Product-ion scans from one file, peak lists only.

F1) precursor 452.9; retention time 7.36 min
Peak	peak_mz	intensity
1	113.0	100
2	249.0	60
3	316.9	39

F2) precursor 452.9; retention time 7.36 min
Peak	peak_mz	intensity
1	113.0	100
2	249.0	62

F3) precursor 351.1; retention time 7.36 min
Peak	peak_mz	intensity
1	116.9	100
2	115.9	40
3	117.9	12
4	253.2	6
5	114.9	5
6	351.1	5

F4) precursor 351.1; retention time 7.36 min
Peak	peak_mz	intensity
1	351.1	100
2	114.9	27
3	97.9	16
4	113.9	11
5	351.0	3
6	147.0	2
7	339.1	1

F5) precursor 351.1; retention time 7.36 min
Peak	peak_mz	intensity
1	351.1	100
2	351.0	28
3	114.9	26
4	147.0	22

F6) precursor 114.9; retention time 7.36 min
Peak	peak_mz	intensity
1	114.9	100
2	113.9	39

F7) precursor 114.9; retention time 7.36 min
Peak	peak_mz	intensity
1	114.9	100
2	97.9	18
3	99.9	2

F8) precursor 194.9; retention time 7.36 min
Peak	peak_mz	intensity
1	194.9	100
2	176.9	26
3	131.0	15

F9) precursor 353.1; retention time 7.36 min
Peak	peak_mz	intensity
1	116.9	100
2	353.1	96
3	115.9	40
4	117.9	12
5	253.2	6
6	114.9	5
7	249.0	5
8	351.1	5
9	316.9	4

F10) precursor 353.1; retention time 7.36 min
Peak	peak_mz	intensity
1	353.1	100
2	116.9	42
3	99.9	26
4	115.9	16

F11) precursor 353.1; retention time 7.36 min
Peak	peak_mz	intensity
1	353.1	100
2	116.9	31
3	99.9	18
4	115.9	12
5	341.1	1
6	309.2	1

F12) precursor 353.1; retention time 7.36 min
Peak	peak_mz	intensity
1	353.1	100
2	353.2	79
3	116.9	27
4	99.9	17
5	115.9	11
6	353.0	8

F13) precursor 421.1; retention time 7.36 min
Peak	peak_mz	intensity
1	116.9	100
2	353.1	96
3	115.9	40
4	354.1	26
5	117.9	12
6	253.2	6
7	114.9	5
8	249.0	5
9	351.1	5
10	372.1	4
11	316.9	4

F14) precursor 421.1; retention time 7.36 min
Peak	peak_mz	intensity
1	353.1	100
2	116.9	20
3	99.9	13
4	115.9	10

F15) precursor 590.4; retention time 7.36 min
Peak	peak_mz	intensity
1	590.4	100
2	99.9	37
3	336.1	22
4	253.2	12
5	115.9	4
6	116.9	2
7	369.1	2

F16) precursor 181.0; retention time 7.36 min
Peak	peak_mz	intensity
1	113.0	100
2	181.0	30
3	180.8	11

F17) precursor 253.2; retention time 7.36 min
Peak	peak_mz	intensity
1	116.9	100
2	115.9	40
3	117.9	12
4	253.2	6
5	114.9	5

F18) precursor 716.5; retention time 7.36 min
Peak	peak_mz	intensity
1	110.0	100
2	183.0	63
3	111.0	56
4	350.2	53
5	167.0	48
6	255.2	48
7	91.0	48
8	102.0	43
9	352.2	41
10	155.0	39
11	237.2	38
12	323.2	36
13	173.0	27
14	140.0	27
15	98.5	26
16	112.0	21
17	126.0	18
18	345.2	15
19	354.2	15
20	80.9	15
21	139.0	14
22	214.0	14

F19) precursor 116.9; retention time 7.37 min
Peak	peak_mz	intensity
1	116.9	100
2	99.9	19

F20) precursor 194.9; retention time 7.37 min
Peak	peak_mz	intensity
1	116.9	100
2	115.9	40
3	117.9	11
4	114.9	5

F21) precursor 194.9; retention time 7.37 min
Peak	peak_mz	intensity
1	194.9	100
2	176.9	28
3	131.0	16

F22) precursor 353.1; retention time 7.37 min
Peak	peak_mz	intensity
1	353.1	100
2	116.9	42
3	99.9	26
4	115.9	16

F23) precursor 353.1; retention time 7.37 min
Peak	peak_mz	intensity
1	353.1	100
2	116.9	33
3	99.9	19
4	115.9	13
5	341.1	1

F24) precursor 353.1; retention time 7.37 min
Peak	peak_mz	intensity
1	353.1	100
2	353.2	63
3	116.9	31
4	99.9	18
5	115.9	11
6	97.0	9
7	353.0	7

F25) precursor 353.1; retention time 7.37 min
Peak	peak_mz	intensity
1	353.1	100
2	116.9	29
3	353.0	19
4	99.9	17

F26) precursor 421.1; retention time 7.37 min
Peak	peak_mz	intensity
1	353.1	100
2	116.9	21
3	99.9	13
4	115.9	10
5	421.0	4

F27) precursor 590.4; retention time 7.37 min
Peak	peak_mz	intensity
1	590.4	100
2	99.9	41
3	336.1	24
4	253.2	13
5	115.9	4
6	116.9	2
7	369.1	2

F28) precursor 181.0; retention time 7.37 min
Peak	peak_mz	intensity
1	116.9	100
2	115.9	40
3	117.9	11
4	114.9	5

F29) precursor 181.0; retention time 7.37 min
Peak	peak_mz	intensity
1	113.0	100
2	181.0	21
3	180.8	7

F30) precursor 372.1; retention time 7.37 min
Peak	peak_mz	intensity
1	372.1	100
2	118.9	19
3	99.9	17
4	336.1	11
5	135.9	8
6	115.9	5
7	116.9	4
8	134.9	3
9	150.9	2

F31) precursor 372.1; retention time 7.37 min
Peak	peak_mz	intensity
1	116.9	100
2	353.1	96
3	115.9	40
4	354.1	26
5	117.9	12
6	253.2	6
7	114.9	5
8	249.0	5
9	351.1	5
10	372.1	4

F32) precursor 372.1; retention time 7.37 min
Peak	peak_mz	intensity
1	372.1	100
2	118.9	15
3	99.9	14
4	336.1	11
5	135.9	7
6	115.9	4
7	116.9	4
8	134.9	3
9	150.9	2

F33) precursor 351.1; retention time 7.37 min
Peak	peak_mz	intensity
1	351.1	100
2	114.9	26
3	97.9	16
4	113.9	10
5	351.0	2
6	339.1	2

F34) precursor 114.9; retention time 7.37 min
Peak	peak_mz	intensity
1	114.9	100
2	97.9	18
3	99.9	4

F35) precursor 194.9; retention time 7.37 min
Peak	peak_mz	intensity
1	194.9	100
2	176.9	28
3	131.0	20

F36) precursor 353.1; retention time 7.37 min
Peak	peak_mz	intensity
1	353.1	100
2	116.9	32
3	99.9	19
4	115.9	12
5	341.1	1

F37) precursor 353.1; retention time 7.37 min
Peak	peak_mz	intensity
1	353.1	100
2	116.9	40
3	99.9	23
4	115.9	15

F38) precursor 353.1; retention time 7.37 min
Peak	peak_mz	intensity
1	353.1	100
2	353.2	47
3	116.9	31
4	99.9	17
5	115.9	11
6	353.0	7
7	97.0	7

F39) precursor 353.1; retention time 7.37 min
Peak	peak_mz	intensity
1	353.1	100
2	116.9	30
3	353.0	20
4	99.9	17

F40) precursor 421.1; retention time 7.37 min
Peak	peak_mz	intensity
1	353.1	100
2	116.9	23
3	99.9	14
4	115.9	11

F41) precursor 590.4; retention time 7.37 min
Peak	peak_mz	intensity
1	116.9	100
2	353.1	90
3	115.9	45
4	354.1	24
5	117.9	12
6	114.9	5
7	253.2	5
8	351.1	5
9	249.0	5
10	316.9	4
11	372.1	4

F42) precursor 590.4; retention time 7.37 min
Peak	peak_mz	intensity
1	590.4	100
2	99.9	36
3	336.1	22
4	253.2	12
5	115.9	3
6	116.9	2
7	369.1	2

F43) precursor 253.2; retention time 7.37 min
Peak	peak_mz	intensity
1	253.2	100

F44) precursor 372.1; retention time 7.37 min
Peak	peak_mz	intensity
1	372.1	100
2	118.9	16
3	99.9	15
4	336.1	10
5	135.9	8
6	115.9	4
7	116.9	4
8	134.9	2
9	150.9	2

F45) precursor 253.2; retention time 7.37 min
Peak	peak_mz	intensity
1	253.2	100
2	253.0	1

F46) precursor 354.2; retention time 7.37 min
Peak	peak_mz	intensity
1	350.2	100
2	352.2	72
3	354.2	26
4	351.2	20
5	348.2	6

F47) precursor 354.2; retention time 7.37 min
Peak	peak_mz	intensity
1	313.1	100
2	331.2	48
3	191.0	44
4	205.0	25
5	187.0	21
6	177.0	19
7	311.1	18
8	354.2	16
9	201.0	14
10	173.0	10
11	133.0	9

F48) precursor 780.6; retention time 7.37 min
Peak	peak_mz	intensity
1	350.2	100
2	91.0	74
3	255.2	74
4	352.2	69
5	237.2	54
6	323.2	52
7	173.0	35
8	780.6	25
9	354.2	24
10	80.9	22
11	351.2	20
12	214.0	20
13	140.1	15
14	227.0	14
15	256.2	13
16	353.2	12
17	175.0	10
18	324.2	10
19	159.0	9
20	82.9	9
21	238.2	9
22	175.0	9

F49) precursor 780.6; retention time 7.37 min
Peak	peak_mz	intensity
1	780.6	100
2	721.5	19
3	147.0	13
4	597.5	10
5	575.5	2
6	121.1	1
7	135.1	1

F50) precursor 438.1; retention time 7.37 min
Peak	peak_mz	intensity
1	353.1	100
2	438.1	31
3	116.9	26
4	99.9	15
5	115.9	11

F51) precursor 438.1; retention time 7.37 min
Peak	peak_mz	intensity
1	353.1	100
2	438.1	32
3	116.9	25

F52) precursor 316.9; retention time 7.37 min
Peak	peak_mz	intensity
1	113.0	100
2	181.0	13
3	317.0	12

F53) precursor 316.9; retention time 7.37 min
Peak	peak_mz	intensity
1	113.0	100
2	181.0	13
3	317.0	12

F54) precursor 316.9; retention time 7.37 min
Peak	peak_mz	intensity
1	113.0	100
2	317.0	15
3	181.0	14

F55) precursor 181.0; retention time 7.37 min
Peak	peak_mz	intensity
1	113.0	100
2	181.0	26
3	180.8	10

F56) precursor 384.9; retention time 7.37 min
Peak	peak_mz	intensity
1	113.0	100
2	249.0	35
3	385.0	21

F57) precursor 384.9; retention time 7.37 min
Peak	peak_mz	intensity
1	113.0	100
2	249.0	28

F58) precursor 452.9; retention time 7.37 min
Peak	peak_mz	intensity
1	113.0	100
2	249.0	60
3	453.0	38
4	316.9	38

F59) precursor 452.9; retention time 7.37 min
Peak	peak_mz	intensity
1	113.0	100
2	249.0	52
3	453.0	38

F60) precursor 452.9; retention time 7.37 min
Peak	peak_mz	intensity
1	113.0	100
2	249.0	55

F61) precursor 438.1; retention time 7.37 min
Peak	peak_mz	intensity
1	353.1	100
2	438.1	28
3	116.9	24
4	99.9	15
5	115.9	10

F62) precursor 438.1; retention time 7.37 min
Peak	peak_mz	intensity
1	353.1	100
2	438.1	33
3	116.9	26
4	99.9	16

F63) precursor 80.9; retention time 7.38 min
Peak	peak_mz	intensity
1	80.9	100
